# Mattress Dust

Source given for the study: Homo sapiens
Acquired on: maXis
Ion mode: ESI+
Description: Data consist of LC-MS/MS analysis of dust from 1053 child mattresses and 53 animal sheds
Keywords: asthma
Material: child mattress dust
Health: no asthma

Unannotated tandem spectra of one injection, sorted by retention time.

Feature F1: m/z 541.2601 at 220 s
539.271 (9), 541.260 (100)

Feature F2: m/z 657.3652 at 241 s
657.363 (100)

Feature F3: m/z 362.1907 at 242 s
189.046 (17), 227.062 (28), 233.067 (32), 359.681 (19), 362.187 (100)

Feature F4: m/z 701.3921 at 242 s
701.392 (100)

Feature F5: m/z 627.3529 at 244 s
163.042 (4), 627.354 (100)

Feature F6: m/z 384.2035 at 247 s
381.694 (10), 384.203 (100)

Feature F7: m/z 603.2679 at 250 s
209.047 (4), 227.060 (42), 228.064 (4), 245.070 (49), 246.074 (8), 263.080 (30), 264.081 (3), 397.150 (3), 415.164 (100), 416.165 (23), 417.170 (8), 419.157 (3), 433.173 (5), 434.172 (2)

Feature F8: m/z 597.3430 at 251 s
415.165 (3), 597.345 (100)

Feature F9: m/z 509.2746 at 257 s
133.088 (5), 349.185 (5), 393.211 (9), 493.262 (9), 506.264 (18), 506.762 (28), 507.269 (5), 509.277 (100)

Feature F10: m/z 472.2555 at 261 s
177.111 (4), 447.233 (3), 469.247 (7), 469.752 (7), 470.250 (4), 472.255 (100)

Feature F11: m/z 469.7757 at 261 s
133.087 (44), 144.078 (60), 166.089 (73), 177.113 (100), 221.134 (40), 233.068 (40), 277.097 (42), 447.237 (33)

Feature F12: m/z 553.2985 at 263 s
349.179 (7), 437.229 (9), 449.228 (6), 482.261 (6), 525.281 (7), 550.292 (12), 550.794 (8), 551.289 (6), 553.301 (100)

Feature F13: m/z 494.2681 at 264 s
133.093 (2), 144.075 (4), 166.093 (6), 177.112 (5), 196.087 (4), 233.071 (3), 409.183 (3), 491.254 (12), 491.761 (6), 492.253 (3), 494.269 (100)

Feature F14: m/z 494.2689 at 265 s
133.088 (11), 144.079 (7), 177.110 (5), 277.100 (4), 491.257 (7), 491.755 (7), 494.268 (100)

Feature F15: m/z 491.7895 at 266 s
133.086 (78), 166.095 (100), 469.246 (79)

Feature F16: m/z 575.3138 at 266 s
393.204 (11), 572.811 (14), 573.302 (8), 575.309 (100)

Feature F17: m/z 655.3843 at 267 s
655.386 (100)

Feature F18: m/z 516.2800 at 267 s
133.087 (3), 144.079 (3), 166.091 (2), 177.112 (5), 188.101 (3), 221.141 (4), 513.274 (7), 513.779 (6), 514.275 (5), 514.771 (3), 516.282 (100)

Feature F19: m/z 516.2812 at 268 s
133.085 (7), 144.077 (3), 177.114 (6), 513.281 (6), 513.771 (7), 516.281 (100)

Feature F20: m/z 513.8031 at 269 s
133.088 (100), 144.078 (70), 177.116 (47)

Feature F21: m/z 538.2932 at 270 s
133.088 (5), 144.074 (5), 166.089 (4), 535.279 (3), 535.788 (4), 538.294 (100)

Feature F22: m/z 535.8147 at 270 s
133.088 (79), 144.077 (100), 166.089 (51), 177.113 (93), 189.045 (36), 221.140 (35), 232.134 (35), 513.271 (40), 513.774 (53)

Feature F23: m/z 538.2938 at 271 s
133.086 (7), 144.075 (6), 166.089 (4), 177.113 (3), 535.284 (6), 535.785 (8), 536.286 (7), 538.294 (100)

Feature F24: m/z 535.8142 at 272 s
133.087 (100), 144.078 (53), 166.090 (42), 177.113 (47)

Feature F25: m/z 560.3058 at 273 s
133.086 (5), 144.077 (4), 166.091 (3), 177.111 (3), 188.104 (2), 265.154 (3), 557.300 (5), 557.803 (7), 560.307 (100)

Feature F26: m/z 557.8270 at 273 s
89.060 (27), 133.086 (100), 144.078 (57), 166.089 (71), 177.112 (49), 188.104 (36), 535.284 (32)

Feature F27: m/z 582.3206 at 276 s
133.088 (8), 144.078 (4), 166.088 (3), 177.116 (7), 221.135 (4), 579.315 (5), 579.814 (8), 580.322 (5), 582.320 (100)

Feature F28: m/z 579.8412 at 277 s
133.086 (100), 144.080 (43), 177.112 (37), 188.108 (41), 221.133 (74), 557.304 (36)

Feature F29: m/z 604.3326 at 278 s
133.086 (5), 144.076 (7), 166.091 (5), 177.111 (4), 601.830 (3), 602.331 (4), 604.335 (100)

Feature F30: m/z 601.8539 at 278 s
133.086 (82), 144.076 (68), 166.092 (51), 177.115 (100), 188.106 (42), 221.139 (47), 481.268 (40)
